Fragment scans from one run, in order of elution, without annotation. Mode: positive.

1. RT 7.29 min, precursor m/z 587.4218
{"peak_mz": [578.915, 483.298, 579.906, 155.101, 254.162, 102.071, 124.082, 569.455, 153.093, 509.158, 97.097, 177.114, 85.104, 578.657, 117.095, 133.082, 162.114, 264.159],
 "rel": [999, 342, 326, 318, 298, 290, 281, 261, 245, 236, 232, 220, 212, 212, 208, 204, 204, 200]}

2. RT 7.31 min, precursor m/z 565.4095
{"peak_mz": [133.086, 556.889, 565.401, 221.133, 283.171, 177.111, 311.257, 328.765, 251.812, 376.190, 254.150, 312.262, 371.781, 252.164, 459.283, 305.784, 308.240, 558.014],
 "rel": [999, 754, 716, 616, 591, 572, 534, 521, 471, 452, 396, 383, 383, 377, 377, 371, 371, 371]}

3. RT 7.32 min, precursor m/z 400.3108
{"peak_mz": [311.298, 333.009, 89.063, 381.344, 149.027, 257.280, 145.066, 319.229, 149.068, 227.178, 398.216, 357.204, 109.103, 284.273, 400.316, 310.317, 199.135, 218.915],
 "rel": [999, 928, 666, 626, 606, 595, 585, 575, 555, 555, 535, 525, 474, 464, 464, 454, 424, 404]}

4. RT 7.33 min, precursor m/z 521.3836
{"peak_mz": [521.380, 512.864, 415.266, 177.110, 515.341, 134.092, 513.874, 370.739, 460.230, 102.064, 142.094, 414.777, 124.080, 200.124, 252.175, 107.071, 153.166, 289.167],
 "rel": [999, 986, 767, 567, 567, 528, 528, 477, 470, 458, 451, 451, 445, 445, 438, 425, 419, 419]}

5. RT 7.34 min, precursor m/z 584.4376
{"peak_mz": [584.437, 140.072, 450.275, 376.306, 134.091, 177.113, 381.802, 549.905, 133.085, 221.136, 220.141, 199.093, 433.286, 265.230, 125.152, 417.298, 539.406, 567.414],
 "rel": [999, 458, 436, 430, 364, 342, 331, 331, 326, 326, 309, 287, 287, 270, 248, 243, 243, 243]}

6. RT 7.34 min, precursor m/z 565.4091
{"peak_mz": [226.953, 435.399, 238.157, 560.190, 565.413, 285.880, 217.028, 373.243, 501.187, 379.948, 443.220, 275.909, 159.118, 545.346, 268.129, 550.376, 294.942, 373.273],
 "rel": [999, 633, 598, 562, 562, 553, 464, 464, 455, 446, 428, 419, 410, 401, 392, 392, 384, 384]}

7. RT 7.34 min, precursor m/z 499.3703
{"peak_mz": [490.854, 177.111, 491.355, 497.367, 133.087, 102.068, 221.136, 342.204, 392.752, 373.289, 384.167, 384.725, 316.974, 283.176, 384.238, 385.232, 393.245, 89.059],
 "rel": [999, 686, 619, 376, 372, 306, 262, 262, 251, 243, 243, 243, 236, 232, 232, 225, 225, 221]}

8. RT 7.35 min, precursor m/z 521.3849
{"peak_mz": [521.386, 515.354, 512.876, 133.085, 252.163, 415.765, 265.162, 415.282, 418.237, 515.850, 519.256, 111.114, 228.177, 317.703, 513.869, 199.121, 283.185, 514.884],
 "rel": [999, 795, 744, 685, 547, 503, 496, 474, 460, 460, 460, 445, 445, 438, 438, 423, 423, 423]}

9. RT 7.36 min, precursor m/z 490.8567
{"peak_mz": [89.059, 319.745, 131.090, 454.359, 177.119, 435.337, 371.241, 266.166, 489.318, 391.304, 221.148, 384.737, 133.089, 163.908, 384.242, 85.100, 158.963, 476.305],
 "rel": [999, 666, 657, 638, 601, 601, 546, 537, 537, 518, 509, 509, 500, 500, 500, 490, 490, 481]}

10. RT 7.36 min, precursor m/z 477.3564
{"peak_mz": [221.137, 362.221, 468.849, 370.741, 469.342, 89.057, 133.085, 460.840, 471.348, 449.225, 188.105, 124.080, 111.072, 283.181, 393.198, 265.162, 210.117, 87.044],
 "rel": [999, 999, 840, 725, 713, 658, 621, 487, 487, 463, 451, 445, 432, 408, 408, 402, 396, 390]}

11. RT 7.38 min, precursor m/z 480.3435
{"peak_mz": [133.087, 370.739, 221.141, 469.861, 89.061, 217.189, 89.078, 267.185, 364.701, 166.093, 169.092, 254.141, 362.217, 363.221, 99.117, 232.133, 335.256, 306.752],
 "rel": [999, 818, 759, 694, 513, 460, 448, 441, 441, 435, 435, 435, 422, 422, 409, 409, 402, 396]}

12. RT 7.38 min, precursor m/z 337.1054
{"peak_mz": [337.107, 135.119, 284.035, 80.949, 282.923, 261.253],
 "rel": [999, 370, 291, 258, 225, 205]}

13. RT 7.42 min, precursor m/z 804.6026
{"peak_mz": [804.603, 133.085, 177.116, 131.071, 117.089, 107.067, 453.257, 788.615, 115.075, 432.976, 767.384, 97.100, 193.122, 286.163, 89.058, 329.909, 409.783, 311.305],
 "rel": [999, 261, 196, 173, 164, 111, 109, 109, 107, 107, 106, 104, 104, 104, 97, 94, 90, 89]}

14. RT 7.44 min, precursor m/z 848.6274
{"peak_mz": [808.003, 848.625, 175.098, 319.933, 583.367, 515.822, 221.139, 293.197, 838.484, 383.260, 390.187, 466.133, 472.870, 788.514, 299.929, 524.427, 431.950, 481.268],
 "rel": [999, 980, 583, 574, 574, 564, 546, 527, 527, 509, 462, 462, 462, 462, 453, 453, 444, 444]}

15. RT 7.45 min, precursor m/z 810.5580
{"peak_mz": [810.560, 353.265, 464.234, 637.284, 480.222, 167.110, 727.302, 367.210, 623.235, 807.614, 751.485, 273.184, 403.189, 401.232, 807.490, 159.113, 184.075, 666.349],
 "rel": [999, 591, 451, 451, 372, 359, 353, 347, 335, 323, 317, 305, 299, 286, 286, 280, 280, 280]}

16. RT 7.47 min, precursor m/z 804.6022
{"peak_mz": [804.601, 121.106, 153.100, 124.084, 203.108, 161.095, 155.102, 261.214, 610.791, 182.896, 119.921, 487.239, 89.055, 311.221, 515.331, 281.121, 399.216, 526.433],
 "rel": [999, 350, 350, 303, 303, 298, 289, 284, 270, 265, 256, 251, 246, 246, 246, 241, 241, 227]}

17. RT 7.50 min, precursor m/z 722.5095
{"peak_mz": [722.513, 718.558, 702.528, 436.777, 410.991, 258.925, 521.432, 386.896, 91.066, 199.110, 719.490, 371.259, 683.385, 283.234, 351.810, 632.755, 320.199, 320.249],
 "rel": [999, 198, 183, 152, 147, 145, 132, 129, 123, 123, 120, 116, 116, 114, 109, 109, 107, 107]}

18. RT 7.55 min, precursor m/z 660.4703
{"peak_mz": [660.464, 276.163, 271.872, 356.786, 133.087, 511.852, 443.357, 137.133, 437.155, 232.112, 199.088, 651.940, 354.223, 88.056, 340.914, 111.042, 387.193, 473.186],
 "rel": [999, 558, 455, 455, 448, 448, 441, 420, 420, 413, 407, 393, 386, 379, 372, 358, 358, 358]}

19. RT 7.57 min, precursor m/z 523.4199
{"peak_mz": [177.114, 523.414, 521.330, 140.112, 85.100, 197.226, 111.120, 381.322, 90.062, 133.112, 286.290, 127.141, 141.168, 241.256, 178.117, 89.057, 493.782, 140.150],
 "rel": [999, 770, 422, 400, 352, 290, 282, 282, 273, 273, 269, 260, 260, 260, 246, 242, 242, 238]}

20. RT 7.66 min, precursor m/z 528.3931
{"peak_mz": [406.242, 520.877, 133.084, 414.759, 522.358, 254.149, 466.292, 359.767, 243.153, 87.868, 339.704, 520.376, 493.406, 80.947, 335.780, 384.822, 334.765, 295.691],
 "rel": [999, 977, 881, 830, 823, 617, 610, 573, 551, 543, 500, 500, 492, 478, 478, 470, 463, 455]}

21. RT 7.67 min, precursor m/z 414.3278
{"peak_mz": [356.193, 82.945, 234.082, 285.265, 354.223, 158.961, 412.362, 244.836, 171.065, 298.923, 394.250, 357.245, 288.920, 368.789, 370.237, 273.152, 305.096],
 "rel": [999, 788, 774, 732, 675, 661, 619, 605, 577, 535, 506, 492, 478, 464, 422, 408, 239]}

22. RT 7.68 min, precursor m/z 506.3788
{"peak_mz": [497.866, 506.374, 89.060, 133.086, 498.871, 295.691, 392.749, 500.333, 498.383, 221.140, 334.767, 208.127, 243.150, 155.096, 161.123, 263.242, 370.735, 188.110],
 "rel": [999, 845, 792, 713, 638, 603, 502, 493, 422, 365, 334, 321, 321, 299, 299, 299, 299, 295]}

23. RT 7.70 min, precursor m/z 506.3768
{"peak_mz": [133.086, 435.261, 372.919, 305.099, 342.295, 348.265, 89.061, 498.373, 166.091, 349.204, 392.747, 384.241, 157.103, 423.341, 299.287, 384.747, 395.225, 391.244],
 "rel": [999, 706, 678, 596, 596, 578, 532, 532, 504, 495, 486, 467, 458, 449, 440, 440, 440, 431]}

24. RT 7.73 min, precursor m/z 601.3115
{"peak_mz": [601.308, 471.182, 226.955, 298.163, 403.209, 215.105, 309.225, 359.208, 499.240, 124.091, 369.109, 301.040, 398.334, 567.994, 428.371, 117.087, 545.250, 179.065],
 "rel": [999, 430, 420, 394, 364, 323, 323, 318, 318, 312, 312, 307, 307, 307, 297, 287, 282, 271]}

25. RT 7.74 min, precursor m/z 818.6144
{"peak_mz": [818.616, 133.091, 87.042, 259.177, 141.164, 359.216, 616.311, 321.246, 734.406, 171.101, 211.241, 460.745, 140.070, 200.954, 265.161, 538.316, 132.068, 294.184],
 "rel": [999, 250, 144, 144, 136, 136, 136, 134, 134, 129, 129, 129, 127, 127, 127, 127, 125, 125]}

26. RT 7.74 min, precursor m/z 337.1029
{"peak_mz": [337.104, 294.273, 132.853, 90.973, 212.139, 225.909, 335.128, 276.906, 335.226, 334.746, 200.951],
 "rel": [999, 510, 496, 356, 349, 349, 335, 314, 245, 230, 133]}

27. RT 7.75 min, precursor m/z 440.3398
{"peak_mz": [318.195, 432.320, 329.185, 432.824, 431.827, 133.085, 326.721, 144.074, 432.359, 335.271, 373.229, 327.710, 434.296, 113.133, 210.122, 296.196, 423.309, 85.101],
 "rel": [999, 865, 807, 633, 616, 517, 500, 465, 447, 441, 412, 383, 378, 372, 372, 354, 354, 343]}

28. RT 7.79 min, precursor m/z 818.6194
{"peak_mz": [818.621, 133.087, 111.134, 155.183, 367.210, 195.127, 415.237, 227.196, 361.193, 581.026, 201.169, 221.136, 410.423, 226.950, 406.983, 315.175, 388.928, 521.359],
 "rel": [999, 322, 299, 299, 255, 243, 243, 231, 231, 231, 223, 223, 223, 215, 215, 211, 207, 203]}

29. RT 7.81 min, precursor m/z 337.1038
{"peak_mz": [337.103, 319.272, 292.904, 97.099, 317.222, 218.874, 177.161, 331.210, 168.036, 219.210, 319.933, 240.904, 141.954],
 "rel": [999, 398, 372, 346, 346, 281, 261, 242, 235, 202, 202, 176, 39]}

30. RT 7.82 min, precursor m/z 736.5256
{"peak_mz": [736.525, 732.581, 485.345, 134.092, 329.201, 311.291, 178.112, 408.387, 733.580, 505.352, 365.224, 734.913, 250.911, 391.181, 531.333, 237.075, 184.072, 236.149],
 "rel": [999, 204, 97, 94, 94, 92, 89, 89, 89, 85, 82, 80, 79, 79, 79, 74, 72, 72]}

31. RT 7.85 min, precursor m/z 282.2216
{"peak_mz": [282.226, 205.825, 105.036, 237.136, 121.104, 151.146, 266.253, 267.777],
 "rel": [999, 477, 410, 388, 343, 313, 313, 253]}

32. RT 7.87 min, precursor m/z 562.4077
{"peak_mz": [559.419, 425.348, 109.096, 161.133, 346.254, 347.209, 97.099, 441.301, 423.322, 560.418, 562.415, 511.961, 243.137, 254.104, 140.067, 291.192, 502.393, 259.168],
 "rel": [999, 429, 301, 297, 287, 283, 274, 269, 265, 265, 265, 260, 255, 255, 251, 246, 237, 224]}

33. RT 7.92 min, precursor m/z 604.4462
{"peak_mz": [604.450, 303.048, 485.105, 477.069, 419.290, 592.952, 328.225, 221.080, 318.285, 601.513, 538.797, 187.016, 207.102, 565.255, 567.422, 204.078, 315.228, 601.361],
 "rel": [999, 492, 492, 456, 419, 397, 389, 375, 375, 375, 367, 345, 345, 338, 338, 330, 330, 330]}

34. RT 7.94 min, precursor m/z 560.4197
{"peak_mz": [560.425, 187.133, 501.354, 432.157, 558.352, 313.279, 541.398, 127.144, 200.955, 141.164, 419.221, 425.783, 233.031, 133.087, 412.338, 436.777, 123.119, 558.404],
 "rel": [999, 966, 752, 719, 674, 662, 640, 629, 617, 606, 606, 606, 595, 550, 550, 539, 517, 517]}

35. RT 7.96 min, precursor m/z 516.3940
{"peak_mz": [516.390, 95.053, 137.063, 448.803, 401.722, 127.070, 286.193, 243.153, 511.300, 481.399, 307.176, 328.203, 198.102, 135.004, 163.110, 227.882, 510.163, 317.176],
 "rel": [999, 276, 238, 206, 188, 182, 173, 170, 165, 162, 159, 159, 156, 150, 141, 141, 138, 135]}

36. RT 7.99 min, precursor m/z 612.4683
{"peak_mz": [612.467, 248.072, 495.010, 224.212, 383.306, 542.934, 187.103, 399.271, 424.770, 451.333, 89.055, 128.152, 191.176, 421.291, 241.247, 284.296, 295.249, 406.930],
 "rel": [999, 456, 450, 362, 362, 356, 350, 343, 337, 331, 325, 325, 319, 319, 312, 312, 312, 312]}

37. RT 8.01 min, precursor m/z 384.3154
{"peak_mz": [384.318, 246.082, 225.103, 187.008, 318.895, 359.178, 272.222, 244.121, 219.098, 335.846, 128.073, 156.138, 366.361, 143.976, 357.226, 367.309, 299.136, 316.832],
 "rel": [999, 333, 329, 306, 260, 251, 242, 215, 205, 205, 192, 178, 178, 173, 173, 173, 146, 141]}

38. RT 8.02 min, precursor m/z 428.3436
{"peak_mz": [189.167, 339.338, 184.901, 199.146, 243.171, 370.157, 284.219, 312.302, 213.116, 257.248, 327.224, 416.392, 426.678, 313.871, 312.769],
 "rel": [999, 839, 821, 749, 714, 696, 678, 678, 625, 606, 606, 589, 535, 517, 107]}

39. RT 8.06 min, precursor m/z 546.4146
{"peak_mz": [233.088, 125.096, 451.363, 172.122, 181.144, 227.133, 196.867, 428.318, 544.413, 469.377, 292.285, 409.356, 227.786, 326.811, 288.090, 307.208, 184.888, 511.367],
 "rel": [999, 984, 969, 925, 911, 911, 896, 896, 882, 867, 823, 749, 734, 734, 705, 691, 676, 661]}

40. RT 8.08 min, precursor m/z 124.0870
{"peak_mz": [124.040, 124.086, 123.088, 123.063],
 "rel": [999, 993, 293, 243]}

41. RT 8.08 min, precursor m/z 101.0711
{"peak_mz": [101.070, 100.088],
 "rel": [999, 421]}

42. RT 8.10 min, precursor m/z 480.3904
{"peak_mz": [435.369, 480.388, 463.406, 239.151, 271.240, 331.283, 133.094, 239.125, 436.374, 391.347, 318.282, 443.350, 206.893, 184.016, 232.755, 252.851, 88.920, 410.967],
 "rel": [999, 839, 473, 450, 268, 254, 245, 245, 245, 223, 210, 205, 201, 196, 196, 196, 187, 183]}

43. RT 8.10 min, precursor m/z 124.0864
{"peak_mz": [124.088, 124.037, 123.091],
 "rel": [999, 551, 431]}

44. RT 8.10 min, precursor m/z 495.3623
{"peak_mz": [495.365, 487.810, 177.108, 239.121, 239.152, 313.142, 258.884, 375.166, 128.955, 381.318, 449.373, 182.963, 407.810, 342.208, 241.241, 245.057, 283.181, 457.363],
 "rel": [999, 273, 238, 238, 230, 222, 219, 219, 215, 211, 211, 207, 207, 203, 199, 199, 183, 180]}

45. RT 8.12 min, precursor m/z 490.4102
{"peak_mz": [455.368, 313.274, 109.100, 314.270, 456.380, 217.144, 457.370, 82.945, 175.001, 332.293, 140.152, 97.103, 213.107, 218.148, 378.825, 125.096, 239.234, 381.173],
 "rel": [999, 941, 676, 572, 497, 450, 410, 358, 358, 352, 347, 323, 318, 312, 306, 294, 294, 294]}

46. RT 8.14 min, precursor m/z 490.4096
{"peak_mz": [455.375, 313.272, 242.852, 342.175, 239.244, 352.343, 295.875, 472.097, 456.392, 277.267, 224.888, 474.320, 470.198, 201.152, 364.856, 287.162, 284.806, 217.142],
 "rel": [999, 588, 507, 470, 448, 448, 441, 426, 419, 404, 397, 360, 345, 338, 330, 316, 309, 294]}

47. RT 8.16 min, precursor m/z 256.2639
{"peak_mz": [256.266, 139.990, 95.014, 240.157, 239.155, 163.072, 162.053, 140.899, 254.143, 215.887],
 "rel": [999, 238, 195, 182, 165, 136, 129, 112, 112, 40]}

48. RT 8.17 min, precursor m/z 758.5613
{"peak_mz": [758.564, 689.480, 756.497, 738.464, 705.962, 567.303, 226.953, 551.435, 205.104, 213.127, 691.334, 742.635, 202.134, 756.038, 141.074, 705.506, 425.275, 755.584],
 "rel": [999, 307, 265, 245, 240, 232, 228, 228, 220, 216, 216, 216, 211, 211, 207, 195, 191, 187]}

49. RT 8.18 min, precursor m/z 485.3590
{"peak_mz": [485.365, 97.105, 137.135, 152.083, 368.808, 125.030, 153.092, 464.226, 151.092, 227.127, 424.324, 483.342, 182.893, 460.268, 351.870, 471.272, 107.083, 302.802],
 "rel": [999, 579, 557, 450, 420, 404, 389, 374, 366, 366, 343, 343, 336, 336, 328, 313, 305, 297]}

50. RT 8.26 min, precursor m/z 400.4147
{"peak_mz": [400.420, 352.390, 382.406, 123.119, 383.401, 337.374, 296.299, 297.303, 350.383, 299.164, 257.851, 163.982, 398.299, 381.332, 381.790, 381.394, 326.858, 383.918],
 "rel": [999, 955, 856, 624, 624, 562, 518, 490, 482, 437, 410, 357, 357, 348, 312, 294, 285, 214]}

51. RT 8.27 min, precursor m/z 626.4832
{"peak_mz": [626.488, 537.437, 177.118, 372.222, 405.356, 288.920, 253.158, 255.269, 424.840, 206.122, 623.515, 99.040, 283.164, 609.510, 89.059, 293.160, 518.486, 434.856],
 "rel": [999, 476, 418, 389, 360, 354, 337, 337, 337, 325, 325, 320, 320, 320, 314, 314, 314, 308]}

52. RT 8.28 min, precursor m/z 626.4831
{"peak_mz": [626.481, 117.054, 321.335, 133.091, 205.113, 544.650, 371.221, 240.852, 226.887, 372.248, 427.356, 481.407, 308.837, 496.338, 412.883, 117.091, 120.984, 326.304],
 "rel": [999, 324, 316, 304, 296, 272, 260, 256, 252, 252, 248, 248, 240, 240, 232, 228, 212, 212]}

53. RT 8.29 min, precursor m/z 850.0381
{"peak_mz": [807.992, 808.997, 180.116, 692.437, 563.968, 315.193, 323.202, 459.309, 267.123, 321.122, 207.108, 677.521, 269.070, 546.679, 323.928, 325.099, 448.736, 809.440],
 "rel": [999, 762, 446, 424, 374, 359, 352, 352, 345, 323, 316, 316, 309, 302, 295, 295, 295, 295]}

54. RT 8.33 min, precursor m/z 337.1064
{"peak_mz": [337.105, 218.874, 317.994, 263.236, 121.063, 200.853, 271.154, 335.096, 335.125, 310.905, 250.256],
 "rel": [999, 481, 472, 454, 418, 381, 345, 327, 327, 300, 263]}

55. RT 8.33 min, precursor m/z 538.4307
{"peak_mz": [538.433, 133.084, 493.404, 153.053, 287.169, 214.939, 524.988, 532.012, 165.091, 266.851, 281.301, 422.778, 169.193, 535.296, 360.778, 239.161, 401.252, 495.393],
 "rel": [999, 564, 310, 289, 284, 280, 271, 263, 254, 250, 250, 250, 245, 245, 241, 211, 211, 211]}

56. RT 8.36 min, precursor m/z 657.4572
{"peak_mz": [401.218, 383.203, 365.202, 184.893, 483.366, 441.334, 607.491, 469.350, 218.175, 313.279, 227.129, 643.587, 233.128, 125.101, 384.211, 605.482, 640.442, 237.216],
 "rel": [999, 960, 821, 681, 681, 651, 619, 612, 604, 581, 550, 550, 534, 519, 511, 511, 503, 496]}

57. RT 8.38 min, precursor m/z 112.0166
{"peak_mz": [97.011, 88.004, 88.499, 108.516],
 "rel": [999, 500, 443, 403]}

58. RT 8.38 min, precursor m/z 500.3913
{"peak_mz": [484.367, 483.398, 201.143, 276.953, 147.121, 313.276, 228.131, 376.873, 338.284, 467.374, 364.924, 210.122, 320.869, 184.891, 244.861, 465.348, 412.701, 498.426],
 "rel": [999, 969, 925, 865, 850, 850, 790, 790, 776, 776, 761, 716, 716, 701, 701, 686, 671, 671]}

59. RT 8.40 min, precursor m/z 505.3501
{"peak_mz": [505.347, 330.826, 269.184, 271.266, 172.861, 315.214, 82.986, 329.818, 469.404, 487.832, 229.144, 324.826, 184.885, 252.232, 470.379, 287.833, 457.351, 285.813],
 "rel": [999, 267, 222, 208, 204, 200, 183, 179, 179, 179, 176, 165, 162, 162, 158, 155, 155, 151]}

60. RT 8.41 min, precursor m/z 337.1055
{"peak_mz": [337.104, 302.809, 133.006, 206.199, 276.870, 184.888, 301.082],
 "rel": [999, 186, 171, 154, 122, 113, 75]}

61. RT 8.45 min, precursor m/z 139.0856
{"peak_mz": [80.949, 122.091],
 "rel": [999, 433]}

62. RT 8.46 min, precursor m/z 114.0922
{"peak_mz": [114.091, 107.547],
 "rel": [999, 139]}

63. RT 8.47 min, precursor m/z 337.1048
{"peak_mz": [337.108, 100.078, 333.765, 179.127, 321.218, 319.279, 151.092, 276.900, 335.183, 186.999, 293.272],
 "rel": [999, 474, 440, 344, 305, 254, 231, 181, 181, 175, 141]}

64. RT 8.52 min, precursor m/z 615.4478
{"peak_mz": [117.097, 133.091, 204.797, 383.329, 166.094, 273.105, 519.513, 311.862, 163.148, 530.765, 157.100, 370.359, 615.446, 219.118, 337.115, 441.354, 212.115, 353.078],
 "rel": [999, 896, 896, 881, 866, 822, 822, 808, 793, 793, 779, 779, 779, 734, 690, 690, 675, 675]}

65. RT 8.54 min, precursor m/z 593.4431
{"peak_mz": [591.416, 335.178, 590.429, 336.261, 315.931, 556.544, 184.885, 159.115, 551.360, 109.107, 313.286, 528.450, 455.354, 292.312, 469.719, 591.379, 587.426, 133.091],
 "rel": [999, 666, 666, 641, 616, 575, 549, 516, 516, 508, 508, 500, 491, 466, 466, 466, 441, 433]}

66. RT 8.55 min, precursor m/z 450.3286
{"peak_mz": [450.330, 115.077, 149.029, 361.325, 408.266, 245.128, 90.976, 337.104, 362.861, 209.112, 361.798, 432.805, 431.343, 221.144, 244.842, 251.049, 184.885, 133.084],
 "rel": [999, 706, 587, 587, 513, 504, 477, 449, 449, 440, 422, 422, 412, 394, 394, 376, 367, 348]}

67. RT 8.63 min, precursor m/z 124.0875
{"peak_mz": [124.086, 116.103],
 "rel": [999, 177]}

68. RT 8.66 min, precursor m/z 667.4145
{"peak_mz": [599.434, 621.411, 479.416, 498.671, 601.473, 126.099, 227.211, 218.084, 574.375, 117.056, 217.084, 298.864, 524.405, 156.046, 90.978, 211.849, 623.409, 664.574],
 "rel": [999, 366, 330, 255, 255, 247, 247, 243, 239, 223, 219, 219, 219, 215, 207, 207, 207, 203]}

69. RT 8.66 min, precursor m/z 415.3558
{"peak_mz": [415.357, 413.264, 189.055, 229.162, 141.109, 397.362, 190.910, 323.202, 244.189, 246.119, 317.275, 318.260, 413.396, 140.065, 413.292, 311.294, 303.138, 354.148],
 "rel": [999, 925, 528, 495, 487, 438, 421, 405, 371, 371, 371, 371, 371, 363, 347, 339, 330, 330]}

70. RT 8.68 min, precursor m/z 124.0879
{"peak_mz": [124.088, 107.061, 88.958],
 "rel": [999, 160, 74]}

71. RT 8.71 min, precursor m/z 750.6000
{"peak_mz": [413.269, 188.978, 492.771, 386.782, 410.866, 261.259, 447.204, 320.228, 581.429, 295.157, 653.901, 184.075, 248.887, 413.307, 192.181, 324.801, 405.684, 575.853],
 "rel": [999, 447, 368, 363, 363, 357, 335, 318, 312, 307, 301, 290, 285, 285, 279, 279, 279, 273]}

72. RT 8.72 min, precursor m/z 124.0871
{"peak_mz": [124.088, 124.039, 124.111, 124.138, 124.153],
 "rel": [999, 190, 129, 92, 40]}

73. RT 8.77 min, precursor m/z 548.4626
{"peak_mz": [548.457, 379.203, 80.947, 249.935, 386.301, 540.500, 330.251, 143.107, 234.891, 213.081, 299.941, 185.884, 298.740, 434.300, 232.203, 184.888, 385.782, 477.685],
 "rel": [999, 678, 652, 608, 608, 591, 582, 556, 504, 478, 478, 469, 469, 469, 460, 434, 434, 434]}

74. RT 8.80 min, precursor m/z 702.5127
{"peak_mz": [329.262, 419.245, 175.077, 212.026, 559.427, 496.329, 274.872, 672.458, 298.277, 616.487, 108.085, 221.263, 122.104, 131.853, 383.228, 613.658, 281.247, 447.300],
 "rel": [999, 705, 616, 562, 562, 544, 535, 535, 518, 500, 490, 490, 482, 473, 473, 473, 464, 464]}

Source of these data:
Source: Homo sapiens
MS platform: maXis
Clinical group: healthy
Material: skin swab, Foot
Method: C18 positive ESI, maXis Q-TOF
Time: week 1.5
Treatment: no beauty products
Dataset: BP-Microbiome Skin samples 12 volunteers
